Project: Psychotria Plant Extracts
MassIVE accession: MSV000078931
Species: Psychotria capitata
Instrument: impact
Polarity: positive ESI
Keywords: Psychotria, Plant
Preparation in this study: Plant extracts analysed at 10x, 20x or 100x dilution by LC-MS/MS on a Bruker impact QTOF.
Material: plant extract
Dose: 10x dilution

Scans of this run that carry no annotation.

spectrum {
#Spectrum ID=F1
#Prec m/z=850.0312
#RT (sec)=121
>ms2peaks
125.9944 [7.5]
171.9169 [7.2]
176.0014 [8.2]
227.9139 [7.7]
236.9559 [7.8]
267.9933 [8.9]
317.9349 [14.7]
377.4462 [8.0]
399.0206 [13.9]
451.9618 [9.4]
471.9869 [7.8]
543.9540 [10.9]
563.9723 [17.5]
583.9666 [11.2]
609.9246 [8.9]
655.9742 [8.9]
675.9724 [17.0]
688.0999 [9.0]
695.9954 [12.4]
808.0020 [100.0]
809.0046 [16.5]
809.9968 [9.2]
}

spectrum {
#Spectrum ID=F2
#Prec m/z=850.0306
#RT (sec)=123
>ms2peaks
115.9294 [5.0]
226.9982 [6.4]
227.9287 [6.1]
236.9669 [7.6]
245.9368 [10.3]
254.9693 [6.8]
348.9677 [5.6]
359.9479 [6.3]
391.9315 [5.7]
411.9507 [7.0]
431.9615 [5.4]
451.9554 [8.9]
471.9388 [5.3]
543.9635 [8.6]
563.9670 [19.2]
635.9372 [6.5]
656.9785 [5.7]
675.9741 [22.0]
693.9929 [5.7]
695.9905 [5.5]
807.9974 [100.0]
808.9955 [17.7]
}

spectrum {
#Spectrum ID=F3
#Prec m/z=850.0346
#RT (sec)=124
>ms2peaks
175.9888 [6.1]
185.0768 [4.3]
212.1857 [4.4]
338.9256 [4.0]
339.9450 [4.6]
411.9418 [4.7]
431.9389 [4.9]
440.7528 [4.1]
451.9437 [5.2]
470.7720 [4.6]
515.9627 [4.6]
543.9728 [6.2]
563.9706 [5.2]
564.9528 [4.5]
583.9624 [6.2]
655.9730 [9.0]
675.9771 [15.9]
676.9896 [6.5]
693.9928 [5.4]
766.5663 [4.3]
807.9999 [100.0]
808.9996 [14.7]
}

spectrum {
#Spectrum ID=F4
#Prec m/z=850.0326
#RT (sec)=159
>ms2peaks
132.0318 [5.7]
139.1460 [5.3]
175.9904 [7.6]
185.9495 [5.0]
248.9139 [6.2]
293.0474 [4.9]
299.9344 [7.5]
319.9316 [9.8]
410.1970 [6.2]
412.9547 [5.0]
431.9543 [6.6]
476.0763 [5.4]
484.1703 [5.2]
503.9486 [5.1]
563.9585 [5.1]
583.9745 [10.3]
675.9768 [20.1]
676.9846 [11.8]
802.5200 [5.3]
807.9988 [100.0]
809.0072 [34.6]
809.2322 [6.5]
}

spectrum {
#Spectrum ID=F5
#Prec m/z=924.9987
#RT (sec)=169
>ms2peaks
321.9283 [2.7]
433.9450 [2.1]
453.9474 [3.3]
454.9339 [2.2]
565.9605 [5.4]
677.9764 [12.6]
678.9763 [2.6]
789.9919 [15.0]
790.9894 [5.1]
922.0112 [100.0]
923.0109 [38.2]
}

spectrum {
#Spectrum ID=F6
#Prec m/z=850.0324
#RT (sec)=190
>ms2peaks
161.0300 [7.1]
175.9916 [7.5]
210.9612 [8.4]
256.9689 [7.2]
309.9627 [7.2]
339.9413 [8.6]
359.9428 [14.0]
431.9480 [14.0]
451.9395 [13.3]
460.9832 [7.7]
471.9478 [9.4]
481.3416 [7.5]
543.9670 [10.5]
563.9602 [9.9]
563.9741 [10.0]
595.3447 [7.5]
655.9792 [25.5]
656.9774 [10.5]
675.9781 [34.7]
808.0025 [100.0]
808.9955 [28.0]
810.0046 [8.3]
}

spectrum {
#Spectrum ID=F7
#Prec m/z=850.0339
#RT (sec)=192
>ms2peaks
164.9588 [6.4]
238.9511 [6.7]
250.9144 [6.9]
299.9240 [7.1]
319.9298 [7.6]
411.9486 [10.4]
449.9569 [6.9]
460.9988 [8.3]
500.9966 [6.1]
523.9910 [5.7]
543.9630 [6.9]
563.9772 [18.4]
565.1386 [9.2]
655.9803 [13.5]
675.9675 [15.9]
676.0812 [6.6]
677.9791 [8.2]
693.9849 [8.0]
695.9786 [6.1]
715.8344 [6.1]
807.9988 [100.0]
808.9955 [20.2]
}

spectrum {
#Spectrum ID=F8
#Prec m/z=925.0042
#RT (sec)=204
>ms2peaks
321.9278 [2.7]
453.9512 [2.8]
565.9572 [7.2]
677.9756 [8.7]
678.9723 [3.5]
789.9891 [11.4]
922.0093 [100.0]
923.0129 [34.6]
}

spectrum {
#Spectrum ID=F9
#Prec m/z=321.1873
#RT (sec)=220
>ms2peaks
97.0779 [7.2]
114.1065 [6.3]
118.0432 [7.7]
119.0639 [9.8]
130.0475 [8.7]
132.0571 [7.2]
133.0663 [18.2]
144.0843 [7.3]
149.0477 [7.5]
151.0395 [9.8]
161.0597 [20.5]
162.0658 [8.8]
163.0770 [33.8]
169.0245 [7.3]
176.0487 [7.5]
190.1995 [7.0]
191.0703 [100.0]
192.0751 [22.8]
204.1031 [8.0]
231.1158 [7.2]
239.0958 [8.8]
247.0016 [8.3]
}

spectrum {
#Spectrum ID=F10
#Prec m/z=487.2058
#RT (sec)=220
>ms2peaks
152.0318 [8.3]
153.0470 [8.3]
170.9967 [6.5]
199.9475 [8.4]
220.9944 [8.8]
238.2779 [9.0]
263.1215 [8.3]
287.0718 [7.1]
308.0665 [8.3]
315.2022 [8.1]
320.0190 [7.3]
335.0922 [15.1]
341.2453 [10.8]
355.1568 [8.3]
369.9547 [7.1]
399.2428 [9.8]
402.1831 [7.7]
446.8324 [9.6]
485.2006 [6.3]
485.6523 [7.1]
487.2118 [100.0]
}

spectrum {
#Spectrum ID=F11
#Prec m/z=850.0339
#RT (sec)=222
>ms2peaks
215.0684 [7.2]
246.8482 [8.3]
254.9596 [6.6]
299.9462 [7.0]
339.9448 [7.5]
350.9868 [9.5]
359.9512 [10.9]
383.0642 [14.2]
460.0078 [8.0]
471.9619 [9.6]
481.9966 [8.3]
502.9709 [7.5]
543.9694 [17.5]
579.5704 [8.0]
580.1359 [7.0]
639.3340 [8.6]
649.4842 [8.7]
655.9609 [10.9]
675.9828 [26.0]
695.9980 [7.8]
807.9993 [100.0]
808.9946 [18.8]
}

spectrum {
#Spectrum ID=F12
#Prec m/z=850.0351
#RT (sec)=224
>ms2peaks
129.1073 [5.9]
162.0975 [6.2]
174.0657 [6.6]
247.8248 [7.3]
319.9315 [10.5]
370.9812 [10.5]
383.1509 [6.2]
431.9468 [11.0]
436.0478 [5.9]
457.5225 [6.1]
483.9604 [6.6]
488.2177 [6.0]
489.6779 [6.3]
515.9534 [6.5]
563.9666 [13.3]
635.0435 [7.3]
635.9715 [11.3]
640.2050 [7.9]
655.9803 [7.4]
675.9721 [17.6]
808.0000 [100.0]
809.0074 [20.0]
}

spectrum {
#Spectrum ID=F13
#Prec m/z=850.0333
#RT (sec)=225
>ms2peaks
175.9906 [8.6]
215.0452 [6.3]
236.9616 [7.9]
291.0273 [5.9]
297.9297 [5.2]
319.9271 [9.8]
339.9279 [6.1]
411.9244 [7.3]
431.5006 [6.3]
442.1201 [5.2]
451.9573 [5.3]
471.9732 [8.3]
523.9496 [7.2]
543.9600 [9.8]
655.9727 [8.9]
675.9846 [16.2]
676.9899 [6.0]
754.7261 [5.4]
807.9995 [100.0]
808.1531 [5.2]
809.0119 [25.2]
810.0041 [11.7]
}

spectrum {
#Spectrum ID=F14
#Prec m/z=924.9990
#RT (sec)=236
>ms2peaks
321.9319 [3.4]
341.9297 [2.3]
453.9428 [2.5]
565.9618 [6.2]
566.9552 [2.3]
677.9777 [8.4]
678.9767 [5.7]
789.9916 [13.7]
790.9935 [3.9]
922.0087 [100.0]
923.0129 [35.4]
}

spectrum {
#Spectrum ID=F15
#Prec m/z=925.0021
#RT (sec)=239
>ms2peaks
175.9843 [2.4]
339.9406 [3.1]
431.9566 [2.4]
433.9458 [2.8]
453.9479 [3.1]
565.9617 [5.9]
677.9739 [11.9]
678.9741 [3.7]
789.9912 [16.4]
790.9990 [5.7]
922.0095 [100.0]
923.0131 [38.1]
}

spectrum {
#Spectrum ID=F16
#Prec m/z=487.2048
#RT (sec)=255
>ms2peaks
108.8885 [30.7]
123.1154 [30.7]
135.0401 [27.9]
156.9021 [29.3]
203.0494 [33.6]
247.9376 [30.0]
261.8380 [34.3]
275.0767 [35.0]
287.0582 [32.9]
304.9477 [30.0]
333.0735 [31.4]
335.0951 [100.0]
336.1355 [37.1]
340.1320 [30.7]
355.1781 [92.8]
355.2129 [29.3]
395.1174 [31.4]
397.8956 [30.0]
398.0941 [37.1]
410.1690 [36.4]
431.7445 [39.3]
467.2029 [41.4]
}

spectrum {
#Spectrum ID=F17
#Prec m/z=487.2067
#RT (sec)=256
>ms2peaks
124.0558 [3.8]
131.0025 [3.9]
158.9029 [7.2]
160.0691 [3.9]
173.0589 [3.9]
178.0773 [3.8]
183.9953 [3.9]
187.0178 [4.1]
259.8932 [3.9]
265.1365 [4.2]
275.0613 [6.3]
276.0910 [4.2]
283.1766 [4.8]
323.1311 [4.7]
335.0925 [37.0]
335.1474 [5.2]
336.0994 [5.8]
340.8482 [4.9]
355.1693 [16.7]
365.9003 [4.2]
446.1887 [3.9]
487.2130 [100.0]
}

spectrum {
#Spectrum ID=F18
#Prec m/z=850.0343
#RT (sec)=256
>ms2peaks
220.9812 [6.3]
256.9688 [7.0]
298.0259 [6.3]
329.0504 [6.8]
344.9316 [7.1]
354.9879 [6.3]
411.2621 [6.3]
471.9688 [10.4]
563.9591 [7.9]
580.4860 [7.5]
635.9702 [6.3]
650.7733 [7.4]
655.9838 [11.1]
670.2820 [6.1]
675.9763 [17.6]
696.9712 [12.0]
710.5934 [6.1]
807.1563 [7.1]
808.0041 [100.0]
808.1703 [6.6]
809.0024 [20.9]
811.0059 [6.6]
}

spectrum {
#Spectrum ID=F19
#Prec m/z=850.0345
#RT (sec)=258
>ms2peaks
166.9427 [5.6]
176.0249 [6.2]
216.9523 [6.2]
228.0488 [6.4]
267.9993 [6.5]
299.9311 [10.7]
319.9279 [8.4]
394.1330 [6.9]
395.1966 [6.4]
411.9324 [7.1]
563.9675 [6.2]
580.2415 [6.4]
583.9751 [6.1]
655.9517 [6.9]
675.9834 [13.5]
694.0001 [7.7]
695.9864 [8.2]
805.4269 [5.7]
807.9985 [100.0]
808.9912 [23.2]
809.9859 [6.4]
831.0855 [6.8]
}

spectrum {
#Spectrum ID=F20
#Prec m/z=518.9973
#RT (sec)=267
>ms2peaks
95.0142 [45.4]
168.9830 [36.2]
199.1040 [40.8]
239.1449 [36.9]
243.0915 [38.5]
270.9234 [39.2]
306.1097 [46.2]
367.2073 [39.2]
395.4851 [67.7]
401.1060 [41.5]
417.1436 [37.7]
431.1801 [43.1]
433.4956 [36.9]
440.0218 [43.1]
451.4882 [100.0]
460.4941 [45.4]
480.4685 [41.5]
487.2076 [43.1]
489.4971 [36.9]
498.0908 [43.1]
498.5021 [71.5]
507.4978 [40.8]
}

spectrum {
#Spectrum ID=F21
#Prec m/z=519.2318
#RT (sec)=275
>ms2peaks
95.0109 [42.8]
101.9699 [48.2]
107.0871 [42.8]
113.9853 [42.8]
146.0668 [46.4]
150.9686 [100.0]
161.9658 [51.8]
166.0285 [46.4]
166.9787 [53.6]
205.0909 [43.7]
211.9046 [43.7]
233.9839 [46.4]
244.9289 [48.2]
250.9585 [55.4]
321.9297 [65.2]
355.4119 [61.6]
378.0994 [52.7]
381.0192 [45.5]
394.4809 [50.0]
407.1275 [51.8]
451.4891 [43.7]
487.1997 [53.6]
}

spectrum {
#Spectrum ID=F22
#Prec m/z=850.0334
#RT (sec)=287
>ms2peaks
208.9654 [5.0]
247.1891 [5.1]
311.9806 [5.8]
317.9713 [5.3]
319.9270 [5.1]
324.9331 [4.9]
339.3615 [5.3]
340.9289 [7.2]
388.9928 [5.1]
412.9347 [5.0]
470.4436 [4.9]
480.0060 [5.6]
526.4904 [5.2]
543.9651 [6.1]
546.0316 [5.3]
563.9666 [9.7]
567.1511 [5.1]
675.9705 [17.1]
678.9872 [5.7]
808.0016 [100.0]
809.0052 [11.0]
810.0015 [5.0]
}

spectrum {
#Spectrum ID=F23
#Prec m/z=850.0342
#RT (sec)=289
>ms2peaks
162.8942 [8.5]
166.7987 [9.3]
173.9975 [8.8]
232.9255 [11.6]
236.9596 [15.0]
288.0081 [8.8]
293.0544 [9.9]
306.0957 [9.0]
339.9338 [9.3]
347.9248 [12.0]
371.7905 [9.2]
431.9355 [9.5]
451.9529 [19.9]
519.2317 [9.0]
563.9687 [24.0]
655.9716 [10.4]
675.9792 [18.7]
695.9911 [9.7]
808.0024 [100.0]
809.0015 [35.1]
810.0253 [9.9]
846.8348 [9.9]
}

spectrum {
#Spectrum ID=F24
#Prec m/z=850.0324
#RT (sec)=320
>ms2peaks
106.0557 [8.2]
175.9906 [8.8]
181.0510 [6.8]
182.9224 [8.1]
238.9511 [7.8]
245.9517 [7.3]
299.9170 [11.8]
359.9514 [8.8]
374.9827 [6.9]
451.9555 [8.0]
454.9678 [8.1]
525.1125 [7.0]
543.9637 [8.9]
563.9676 [9.6]
564.9495 [7.4]
583.9881 [7.8]
625.1868 [7.2]
655.9625 [9.3]
675.9913 [20.6]
676.9608 [10.9]
807.9991 [100.0]
809.0060 [21.3]
}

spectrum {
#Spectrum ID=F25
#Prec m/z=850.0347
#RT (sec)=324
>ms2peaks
154.9884 [9.0]
173.8848 [9.9]
217.1401 [9.4]
248.9104 [10.4]
276.9981 [11.2]
291.0411 [8.9]
319.9406 [8.9]
325.1128 [8.5]
445.2058 [10.6]
451.9884 [10.2]
472.9381 [8.9]
474.4239 [8.7]
483.0331 [8.7]
543.9504 [22.1]
563.9631 [20.4]
583.9666 [9.5]
635.9696 [11.6]
637.1926 [10.1]
675.9775 [18.7]
808.0016 [100.0]
809.0039 [22.3]
809.9899 [12.8]
}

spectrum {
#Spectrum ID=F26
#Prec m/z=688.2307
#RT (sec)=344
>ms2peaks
131.0472 [12.8]
137.0156 [9.5]
137.0609 [21.2]
141.0780 [9.9]
147.0426 [11.0]
151.0385 [22.7]
152.0399 [19.0]
163.0753 [16.3]
173.0590 [15.6]
181.0486 [25.6]
191.0707 [100.0]
201.0889 [9.9]
209.0835 [11.0]
291.0987 [12.5]
299.1265 [10.3]
355.1255 [13.4]
377.8982 [10.3]
386.2037 [10.1]
387.1404 [13.4]
411.1331 [9.9]
426.9403 [9.9]
428.4962 [10.8]
}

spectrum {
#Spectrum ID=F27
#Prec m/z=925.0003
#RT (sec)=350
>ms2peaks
321.9327 [6.6]
341.9335 [2.0]
433.9374 [3.4]
453.9501 [3.7]
454.9293 [2.2]
545.9607 [3.3]
565.9600 [4.8]
677.9769 [10.5]
678.9753 [3.4]
789.9911 [12.7]
790.9969 [4.1]
791.9714 [2.2]
922.0087 [100.0]
923.0146 [40.6]
}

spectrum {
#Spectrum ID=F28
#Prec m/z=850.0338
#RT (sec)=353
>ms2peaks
139.0805 [7.1]
151.0102 [7.3]
153.9791 [7.3]
155.0008 [7.4]
180.9948 [7.0]
230.9282 [8.7]
239.1327 [7.8]
243.9426 [7.7]
328.9603 [7.8]
429.1598 [7.1]
484.7492 [7.4]
543.9672 [8.3]
571.0210 [8.9]
583.9672 [10.4]
635.9869 [7.8]
655.9780 [8.0]
675.9747 [11.9]
695.9692 [9.9]
791.8553 [8.1]
807.9995 [100.0]
809.0091 [29.5]
810.0234 [10.6]
}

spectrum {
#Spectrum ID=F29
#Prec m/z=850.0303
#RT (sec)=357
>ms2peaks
175.9845 [7.6]
179.0774 [7.6]
195.0972 [8.2]
292.9353 [8.2]
297.9710 [7.7]
316.9537 [7.7]
338.9402 [8.4]
411.9380 [13.0]
439.9551 [8.2]
523.9585 [12.6]
543.9604 [9.3]
555.7625 [7.9]
563.9658 [11.1]
584.9717 [13.2]
585.7393 [8.2]
675.9802 [25.1]
676.9561 [7.9]
715.3607 [7.7]
719.3481 [9.0]
808.0026 [100.0]
809.0012 [29.0]
810.0031 [8.5]
}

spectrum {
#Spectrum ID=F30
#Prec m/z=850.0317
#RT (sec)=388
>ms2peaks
109.9857 [10.2]
155.0007 [10.0]
158.1110 [8.8]
175.9834 [13.1]
193.9950 [13.2]
248.9152 [8.8]
259.9508 [8.8]
299.1159 [8.9]
320.9095 [13.6]
344.1298 [10.4]
346.9823 [9.3]
411.9322 [14.3]
517.9805 [8.8]
542.9338 [8.4]
563.9626 [12.2]
655.9628 [14.1]
675.9811 [32.9]
693.9736 [16.5]
700.8540 [9.8]
708.4725 [9.7]
808.0010 [100.0]
809.0005 [21.8]
}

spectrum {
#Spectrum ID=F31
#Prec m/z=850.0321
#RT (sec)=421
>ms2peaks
161.0123 [10.1]
226.1532 [8.4]
267.1431 [8.2]
309.0662 [8.4]
329.9826 [7.8]
354.8979 [9.1]
381.1512 [7.8]
418.2012 [7.8]
431.9389 [12.2]
449.9616 [8.9]
541.0992 [9.2]
563.9612 [8.5]
590.9722 [8.2]
655.9722 [17.1]
675.9830 [25.4]
676.9819 [12.5]
694.0319 [8.0]
695.9665 [9.8]
695.9991 [13.2]
791.0039 [9.8]
808.0051 [100.0]
809.0084 [16.4]
}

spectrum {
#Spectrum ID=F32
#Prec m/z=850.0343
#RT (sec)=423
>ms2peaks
175.9827 [11.2]
193.1256 [9.6]
218.0942 [10.6]
229.1501 [11.4]
236.7472 [9.8]
299.9319 [9.6]
379.2225 [9.4]
403.9691 [9.6]
411.9446 [16.2]
442.9491 [11.6]
471.9602 [10.2]
488.7888 [9.6]
543.9535 [9.6]
570.3219 [10.8]
583.9796 [11.2]
655.9819 [9.4]
675.9836 [54.5]
695.9785 [14.3]
725.1030 [9.8]
732.1624 [9.4]
807.9973 [100.0]
809.0088 [43.6]
}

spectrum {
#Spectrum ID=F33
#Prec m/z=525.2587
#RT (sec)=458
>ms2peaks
150.9562 [35.7]
153.8185 [30.0]
167.1381 [40.7]
169.0502 [32.1]
215.0555 [48.6]
221.0313 [28.6]
235.1389 [30.0]
258.0482 [36.4]
260.7504 [37.8]
271.1689 [30.0]
287.1929 [30.0]
296.0704 [30.7]
297.8093 [35.7]
313.0712 [33.6]
321.1661 [30.0]
333.2028 [100.0]
352.2234 [67.9]
353.2311 [28.6]
386.1094 [37.8]
491.3616 [33.6]
509.4322 [30.7]
523.2573 [32.1]
}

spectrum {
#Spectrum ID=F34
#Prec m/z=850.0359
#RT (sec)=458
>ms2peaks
136.0782 [10.5]
153.9938 [11.0]
165.9412 [9.3]
173.9892 [12.2]
175.9904 [9.5]
250.9047 [10.3]
441.1661 [10.5]
524.9933 [8.9]
534.1857 [9.3]
543.9542 [12.4]
554.0131 [11.8]
563.4125 [9.7]
563.9702 [15.6]
589.1201 [8.3]
610.1395 [10.3]
627.9960 [8.9]
655.0498 [8.5]
667.2397 [9.7]
675.9766 [25.6]
676.9738 [9.9]
807.9969 [100.0]
809.0076 [49.1]
}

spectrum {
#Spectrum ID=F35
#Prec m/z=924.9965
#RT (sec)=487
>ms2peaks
321.9287 [2.8]
341.9346 [3.2]
433.9468 [3.7]
453.9477 [5.0]
454.9409 [2.8]
545.9521 [5.0]
565.9614 [8.4]
566.9561 [2.3]
677.9769 [13.3]
678.9802 [2.7]
789.9902 [13.7]
790.9968 [6.7]
922.0104 [100.0]
922.1572 [2.1]
923.0127 [46.0]
}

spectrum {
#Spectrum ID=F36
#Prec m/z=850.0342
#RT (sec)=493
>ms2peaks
136.0726 [11.1]
148.9602 [10.7]
155.0057 [10.5]
241.9044 [10.9]
289.3321 [10.7]
298.9233 [13.2]
319.9479 [16.1]
327.9826 [10.5]
348.9811 [11.9]
361.0736 [12.1]
371.9709 [10.7]
380.8792 [10.5]
523.9624 [14.2]
543.9666 [19.3]
655.9662 [10.7]
675.9384 [21.6]
675.9876 [22.4]
676.0516 [11.1]
695.9839 [13.6]
702.0825 [10.9]
807.9979 [100.0]
808.9930 [13.4]
}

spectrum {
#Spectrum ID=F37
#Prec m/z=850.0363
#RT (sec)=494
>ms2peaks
118.0692 [12.4]
166.0926 [12.2]
175.9919 [19.6]
181.0912 [11.6]
261.0561 [11.6]
291.0036 [11.3]
315.6581 [12.0]
359.9589 [12.7]
431.9494 [19.8]
432.9447 [13.5]
457.6845 [12.4]
534.0114 [12.0]
543.9675 [12.4]
563.9704 [19.1]
583.9269 [12.9]
583.9579 [18.4]
655.9597 [18.7]
675.9857 [34.0]
678.9581 [11.6]
807.9975 [100.0]
808.9896 [21.1]
828.0475 [13.3]
}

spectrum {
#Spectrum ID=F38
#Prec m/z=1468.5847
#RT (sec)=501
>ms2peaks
391.1633 [15.1]
874.2279 [14.9]
1302.0392 [14.9]
1321.4906 [17.4]
1384.5562 [17.2]
1395.5459 [17.4]
1442.6215 [15.3]
1442.8253 [15.6]
1445.1116 [25.1]
1447.5923 [18.1]
1448.1075 [15.8]
1451.6104 [16.3]
1456.5898 [31.9]
1457.0989 [36.7]
1457.5796 [31.4]
1457.6038 [31.6]
1458.1149 [21.4]
1458.5519 [16.7]
1465.0967 [31.2]
1465.6089 [48.6]
1466.0884 [100.0]
1466.6053 [55.6]
}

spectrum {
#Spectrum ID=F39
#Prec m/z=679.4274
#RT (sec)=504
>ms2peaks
95.0840 [6.6]
101.0234 [8.3]
190.8422 [8.7]
259.9252 [8.9]
271.2182 [7.9]
281.2240 [8.1]
311.2182 [6.8]
333.8499 [7.4]
343.8604 [7.8]
351.2124 [100.0]
352.2152 [32.8]
353.1892 [14.5]
353.2159 [12.0]
356.1888 [7.4]
361.1984 [9.9]
385.1950 [8.4]
435.9480 [9.4]
473.0892 [6.8]
578.9476 [7.3]
595.0481 [6.9]
597.9501 [11.1]
610.7888 [7.4]
}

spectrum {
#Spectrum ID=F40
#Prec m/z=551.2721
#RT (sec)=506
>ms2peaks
115.9605 [100.0]
155.9884 [71.7]
175.9799 [66.6]
225.0858 [46.1]
230.0578 [59.0]
289.0274 [57.7]
292.0717 [46.1]
311.2182 [55.1]
325.1627 [47.4]
331.9739 [61.5]
336.9350 [47.4]
351.1956 [46.1]
367.8367 [47.4]
375.0172 [60.2]
389.2185 [93.6]
408.0032 [56.4]
451.4803 [83.3]
453.0760 [52.6]
453.3260 [59.0]
465.2217 [56.4]
468.2488 [48.7]
545.9711 [52.6]
}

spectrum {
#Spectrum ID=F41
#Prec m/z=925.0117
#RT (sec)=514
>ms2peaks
321.9290 [2.6]
341.9326 [2.5]
453.9471 [3.9]
565.9616 [5.6]
655.9827 [2.2]
657.9681 [2.7]
675.9792 [2.3]
677.9769 [11.7]
678.9807 [4.2]
789.9910 [14.4]
790.9916 [5.0]
791.9871 [2.2]
922.0095 [100.0]
923.0132 [39.6]
}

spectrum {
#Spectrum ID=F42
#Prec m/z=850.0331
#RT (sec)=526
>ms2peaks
155.9811 [12.5]
175.9853 [9.2]
227.9256 [7.9]
300.8328 [8.1]
322.2338 [8.9]
340.9364 [7.8]
451.9438 [7.8]
533.1793 [9.2]
543.9567 [12.8]
544.9766 [12.4]
562.9171 [8.2]
563.9625 [10.5]
583.9678 [7.9]
590.8320 [7.8]
599.2651 [9.0]
620.3986 [9.5]
675.9861 [25.2]
676.9753 [12.5]
695.9849 [12.7]
701.3772 [7.9]
808.0010 [100.0]
809.0091 [26.8]
}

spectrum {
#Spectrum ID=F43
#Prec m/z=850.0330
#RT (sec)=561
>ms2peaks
223.1136 [10.6]
238.8865 [9.0]
255.0359 [9.0]
292.1557 [9.6]
339.9669 [9.8]
342.9532 [10.0]
359.9438 [11.9]
391.8643 [9.4]
423.1242 [8.8]
431.9449 [8.6]
491.0576 [10.0]
543.9725 [17.8]
608.9705 [9.2]
674.5916 [9.6]
675.9729 [15.9]
676.1381 [8.8]
676.2261 [9.4]
678.9615 [10.2]
693.9779 [8.8]
701.0968 [9.8]
808.0009 [100.0]
809.0076 [25.5]
}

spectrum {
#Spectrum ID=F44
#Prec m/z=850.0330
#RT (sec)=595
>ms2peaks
175.9931 [8.9]
236.9558 [10.9]
246.9148 [10.0]
248.9193 [12.8]
249.8874 [13.0]
389.1345 [8.7]
429.9596 [8.9]
431.9504 [11.2]
469.9816 [9.3]
523.9586 [11.2]
563.9584 [10.7]
602.8021 [8.7]
655.9693 [12.1]
675.4028 [9.1]
675.9796 [16.2]
676.9917 [11.6]
693.9920 [9.4]
807.9968 [100.0]
808.1003 [12.6]
809.0013 [22.8]
809.0831 [8.7]
809.9863 [9.3]
}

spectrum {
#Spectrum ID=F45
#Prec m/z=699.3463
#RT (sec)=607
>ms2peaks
112.8702 [17.9]
117.9977 [19.7]
203.0493 [20.6]
220.9306 [20.2]
245.0781 [19.3]
252.1514 [19.7]
259.0753 [18.4]
327.0818 [19.3]
347.0912 [20.6]
365.1108 [19.7]
366.1131 [18.8]
382.1305 [22.0]
413.0233 [22.9]
419.2148 [23.8]
536.7047 [20.6]
537.3021 [100.0]
538.3041 [43.9]
577.6261 [18.4]
600.0734 [19.3]
624.0518 [20.2]
648.8598 [20.2]
692.3333 [22.9]
}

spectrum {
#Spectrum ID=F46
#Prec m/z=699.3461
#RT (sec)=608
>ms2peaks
185.0332 [2.9]
203.0549 [3.1]
259.0807 [3.5]
260.0835 [2.7]
262.0696 [2.4]
277.1433 [2.4]
347.0983 [6.0]
355.0100 [2.7]
358.6695 [3.8]
365.1052 [10.0]
366.1124 [2.7]
367.1725 [3.1]
421.1270 [3.3]
460.3276 [2.5]
537.3018 [39.0]
538.3057 [11.7]
539.3024 [4.6]
581.6608 [2.5]
622.6505 [2.6]
630.2521 [3.1]
696.7836 [3.3]
699.3550 [100.0]
}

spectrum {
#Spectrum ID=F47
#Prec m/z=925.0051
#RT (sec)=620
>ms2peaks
319.9238 [2.2]
320.9146 [2.0]
321.9290 [4.5]
341.9267 [2.3]
453.9456 [2.2]
454.9390 [3.2]
545.9498 [4.4]
565.9653 [4.6]
566.9622 [2.5]
657.9708 [3.6]
677.9771 [11.6]
678.9783 [4.7]
679.9818 [2.9]
789.9865 [10.8]
791.0041 [4.0]
922.0106 [100.0]
923.0137 [43.4]
}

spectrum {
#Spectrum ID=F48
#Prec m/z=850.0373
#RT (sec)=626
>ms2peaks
106.9676 [9.0]
146.0257 [10.3]
175.9905 [10.7]
183.9520 [8.6]
194.0033 [9.6]
195.1137 [10.9]
236.9579 [10.1]
308.0277 [9.0]
319.9439 [9.8]
379.0168 [9.6]
409.9391 [8.1]
431.9593 [8.1]
543.9674 [9.8]
563.9495 [8.8]
591.6832 [8.1]
655.9637 [13.0]
675.9865 [21.2]
676.9876 [9.2]
724.6524 [8.4]
807.9973 [100.0]
809.9995 [10.7]
829.6913 [8.3]
}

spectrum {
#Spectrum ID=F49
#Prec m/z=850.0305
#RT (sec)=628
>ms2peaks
174.9991 [7.4]
227.1268 [7.0]
235.9729 [6.8]
246.9356 [7.3]
330.8759 [7.8]
332.9754 [7.6]
342.7982 [8.7]
431.9427 [10.2]
451.3153 [6.7]
467.8482 [7.6]
471.9512 [9.7]
521.9561 [6.7]
557.7437 [7.1]
563.9492 [15.2]
583.9771 [6.8]
602.7581 [7.8]
635.9464 [6.8]
675.9783 [28.1]
800.4240 [7.4]
807.9997 [100.0]
808.5813 [6.8]
809.0034 [25.8]
}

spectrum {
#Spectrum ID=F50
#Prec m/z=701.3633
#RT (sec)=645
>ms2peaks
170.9368 [4.7]
178.9974 [4.6]
200.9082 [4.3]
203.0510 [5.7]
204.0575 [5.0]
259.0724 [12.3]
310.1904 [4.6]
348.1512 [4.9]
359.1655 [5.3]
365.0959 [7.5]
377.2638 [5.4]
421.1339 [4.8]
424.1687 [4.8]
439.1621 [5.9]
454.2165 [5.2]
494.7648 [4.6]
511.7981 [4.5]
525.6141 [4.5]
539.3190 [24.4]
540.3215 [23.1]
541.3191 [6.8]
701.3716 [100.0]
}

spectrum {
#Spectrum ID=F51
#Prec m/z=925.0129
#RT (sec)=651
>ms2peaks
229.9236 [3.3]
247.9308 [4.9]
250.9053 [2.3]
321.9221 [4.2]
341.9361 [2.8]
342.9214 [2.1]
433.9484 [3.7]
453.9462 [5.4]
454.9348 [3.0]
565.9618 [6.9]
566.9628 [2.3]
657.9813 [2.1]
675.9597 [2.7]
677.9809 [11.2]
678.9860 [6.3]
789.9926 [19.1]
790.9900 [4.5]
922.0087 [100.0]
923.0072 [44.5]
}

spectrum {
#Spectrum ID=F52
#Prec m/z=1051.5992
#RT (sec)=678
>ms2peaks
158.9680 [8.8]
159.0735 [7.4]
255.1152 [9.0]
262.2213 [6.7]
269.1082 [6.9]
302.2115 [7.5]
363.2248 [8.2]
369.2056 [7.9]
418.2172 [7.7]
444.2274 [6.7]
479.2257 [7.5]
481.2014 [7.0]
498.0816 [6.9]
537.3015 [100.0]
537.4246 [7.4]
538.3087 [42.9]
539.3024 [22.0]
540.3087 [8.2]
552.7959 [7.5]
564.0600 [7.5]
852.6187 [7.0]
929.9152 [8.2]
}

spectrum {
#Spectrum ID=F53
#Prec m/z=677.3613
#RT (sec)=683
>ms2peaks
115.0373 [2.7]
177.0190 [2.1]
195.0108 [1.9]
216.9228 [2.1]
229.1258 [2.2]
240.1800 [1.9]
261.8024 [2.3]
323.2310 [2.2]
347.0939 [8.8]
347.6758 [1.9]
348.6711 [2.5]
421.1367 [1.9]
444.8693 [2.1]
477.3365 [2.5]
508.4039 [2.4]
515.3199 [35.4]
515.9008 [2.0]
516.3221 [8.1]
517.3193 [3.3]
518.3610 [1.9]
617.9465 [2.0]
677.3690 [100.0]
}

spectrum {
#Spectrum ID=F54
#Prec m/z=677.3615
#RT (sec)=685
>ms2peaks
228.0555 [1.1]
259.0798 [1.5]
293.0547 [1.3]
347.0942 [2.7]
347.1695 [1.9]
347.6654 [1.8]
515.3185 [55.4]
515.3896 [1.6]
516.3193 [18.5]
517.3235 [3.7]
677.3715 [100.0]
}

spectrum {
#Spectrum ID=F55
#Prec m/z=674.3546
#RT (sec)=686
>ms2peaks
140.9006 [11.8]
156.0356 [10.1]
170.0297 [10.1]
240.2399 [11.5]
266.1502 [23.1]
293.0678 [9.0]
311.0741 [9.9]
311.7731 [9.7]
313.2722 [25.9]
347.1696 [34.0]
347.6735 [18.8]
398.1653 [9.5]
406.9062 [11.1]
430.1411 [10.6]
514.7467 [9.5]
515.3179 [100.0]
516.3201 [21.5]
526.5815 [9.0]
593.8492 [30.0]
646.6667 [9.9]
672.0552 [9.9]
674.3635 [17.5]
}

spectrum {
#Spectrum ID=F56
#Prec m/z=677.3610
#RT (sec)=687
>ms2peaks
140.1055 [2.8]
183.1618 [2.9]
203.0549 [2.8]
213.0473 [2.9]
253.2493 [2.9]
278.0652 [2.6]
311.0600 [2.6]
347.0920 [10.6]
347.6646 [2.7]
353.2534 [2.8]
357.2636 [2.4]
416.7327 [2.4]
421.1402 [3.3]
442.8983 [2.7]
515.3184 [53.8]
516.3198 [16.0]
517.3258 [3.5]
579.3111 [2.5]
579.5698 [2.9]
581.9104 [3.0]
659.1207 [2.6]
677.3708 [100.0]
}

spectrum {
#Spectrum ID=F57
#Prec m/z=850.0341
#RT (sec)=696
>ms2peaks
158.9638 [14.5]
175.9878 [10.0]
226.9409 [12.4]
227.1178 [11.7]
279.9237 [11.9]
281.9218 [11.7]
359.9472 [11.2]
388.9892 [10.9]
408.9282 [10.9]
482.9755 [13.3]
501.9890 [12.1]
524.9568 [10.0]
620.0907 [10.2]
635.9513 [15.2]
675.9721 [18.3]
676.9805 [17.4]
808.0029 [100.0]
809.0048 [26.2]
810.0121 [16.7]
811.0109 [11.2]
812.7504 [10.2]
813.8304 [10.9]
}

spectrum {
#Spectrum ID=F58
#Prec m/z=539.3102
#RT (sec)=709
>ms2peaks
127.0484 [74.6]
150.0917 [65.7]
166.0243 [70.1]
203.0492 [68.6]
206.1208 [89.5]
207.0735 [62.7]
260.0790 [67.2]
299.9286 [65.7]
316.0963 [61.2]
330.9808 [62.7]
337.1905 [73.1]
343.4063 [64.2]
357.1281 [70.1]
380.0984 [73.1]
395.4752 [100.0]
403.9165 [73.1]
430.9503 [68.6]
449.1317 [86.6]
451.3742 [65.7]
454.9209 [64.2]
467.1938 [68.6]
506.5610 [73.1]
}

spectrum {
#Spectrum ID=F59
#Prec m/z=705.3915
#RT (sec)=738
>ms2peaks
111.0863 [1.7]
133.0766 [1.6]
179.1570 [1.4]
210.8452 [1.6]
231.0942 [1.4]
259.0789 [1.6]
270.9264 [1.8]
293.0541 [1.4]
347.0938 [5.3]
348.0756 [1.4]
361.1716 [2.0]
371.1852 [1.5]
421.1340 [1.9]
477.4842 [1.6]
521.0196 [1.4]
529.2382 [1.4]
543.3470 [39.3]
544.3511 [12.4]
545.3464 [3.1]
655.3807 [1.5]
686.2197 [1.4]
705.4002 [100.0]
}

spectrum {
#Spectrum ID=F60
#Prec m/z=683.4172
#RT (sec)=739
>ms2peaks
107.0952 [48.1]
137.1367 [48.1]
145.0508 [44.2]
167.1817 [46.2]
243.1244 [47.1]
245.0875 [56.8]
267.2645 [88.5]
269.2790 [51.0]
289.7212 [47.1]
290.3619 [46.2]
331.1720 [66.4]
341.3073 [80.8]
342.3081 [100.0]
347.1663 [45.2]
373.1869 [61.6]
539.9418 [48.1]
551.2805 [79.8]
557.3016 [53.9]
597.3223 [55.8]
597.9528 [49.0]
598.3876 [46.2]
601.3807 [53.9]
}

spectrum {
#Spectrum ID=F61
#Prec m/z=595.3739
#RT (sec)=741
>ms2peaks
127.0386 [8.2]
139.0686 [7.6]
155.0684 [10.5]
156.0754 [7.4]
213.1055 [7.6]
230.1151 [7.8]
242.9796 [7.6]
243.1182 [11.6]
246.1083 [7.4]
246.9530 [8.3]
247.9531 [8.0]
254.1053 [7.6]
264.9673 [18.3]
265.1493 [7.8]
313.2066 [14.9]
347.1639 [8.5]
398.1296 [8.0]
411.7746 [8.7]
439.3537 [10.1]
509.2651 [14.3]
530.4112 [8.3]
595.3788 [100.0]
}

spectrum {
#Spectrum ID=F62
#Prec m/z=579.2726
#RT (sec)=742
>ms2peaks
111.0822 [6.2]
123.1198 [6.6]
146.9735 [9.4]
149.0193 [12.6]
159.1161 [6.5]
169.0553 [6.5]
213.0648 [6.2]
223.0539 [6.5]
223.1698 [6.9]
249.0010 [10.2]
253.1480 [6.6]
297.2209 [6.0]
341.0457 [18.1]
353.2664 [100.0]
353.3545 [6.6]
354.2683 [19.2]
395.2769 [8.3]
481.2994 [9.9]
541.3534 [6.0]
576.3682 [7.6]
576.8862 [12.9]
577.3659 [15.0]
}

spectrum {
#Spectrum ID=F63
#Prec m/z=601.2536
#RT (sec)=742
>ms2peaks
140.9904 [17.3]
155.1295 [15.1]
176.9475 [12.7]
198.9641 [18.8]
208.9307 [16.2]
226.9499 [16.2]
230.9763 [13.3]
243.1657 [12.5]
269.1505 [13.5]
270.9868 [100.0]
271.9833 [21.2]
272.9564 [15.1]
301.1467 [15.1]
317.1837 [14.1]
345.0188 [41.9]
350.1369 [12.5]
385.9764 [16.7]
403.3689 [14.6]
460.4345 [14.9]
548.6854 [13.8]
560.3835 [13.0]
561.4913 [13.0]
}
